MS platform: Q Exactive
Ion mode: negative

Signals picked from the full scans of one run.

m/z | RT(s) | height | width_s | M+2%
477.102 | 242 | 6.2e4 | 19 | -
103.000 | 242 | 6.1e4 | 12 | -
196.867 | 242 | 5.8e4 | 10 | -
975.216 | 242 | 5.5e4 | 42 | -
217.017 | 242 | 5.4e4 | 9 | -
284.032 | 244 | 1.9e5 | 53 | -
713.125 | 244 | 1.6e5 | 25 | -
469.130 | 244 | 7.1e4 | 28 | -
193.024 | 244 | 6.1e4 | 13 | -
145.051 | 244 | 4.5e4 | 21 | -
607.095 | 245 | 1.0e5 | 22 | -
122.025 | 245 | 5.0e4 | 15 | -
278.024 | 247 | 1.5e5 | 23 | -
75.011 | 247 | 1.3e5 | 12 | -
75.026 | 247 | 1.1e5 | 22 | -
157.015 | 247 | 1.0e5 | 28 | -
404.053 | 247 | 7.1e4 | 23 | -
224.057 | 247 | 5.4e4 | 17 | -
127.898 | 247 | 5.0e4 | 6 | -
712.128 | 247 | 4.6e4 | 12 | -
469.116 | 248 | 2.2e5 | 6 | -
215.068 | 248 | 1.7e5 | 25 | -
319.049 | 248 | 8.2e4 | 4 | -
117.014 | 248 | 7.6e4 | 10 | -
714.128 | 248 | 5.3e4 | 15 | -
112.999 | 248 | 4.7e4 | 16 | -
83.025 | 248 | 4.6e4 | 7 | -
312.042 | 250 | 1.1e5 | 28 | -
117.024 | 250 | 6.5e4 | 6 | -
125.036 | 250 | 4.9e4 | 12 | -
217.017 | 250 | 4.8e4 | 18 | -
203.037 | 251 | 8.0e4 | 34 | -
156.031 | 251 | 6.8e4 | 85 | -
709.073 | 251 | 5.4e4 | 15 | -
468.092 | 251 | 5.1e4 | 11 | -
279.025 | 251 | 5.0e4 | 18 | -
760.520 | 251 | 4.5e4 | 15 | -
655.138 | 252 | 5.2e4 | 30 | -
409.028 | 253 | 5.7e4 | 16 | -
842.562 | 253 | 5.3e4 | 6 | -
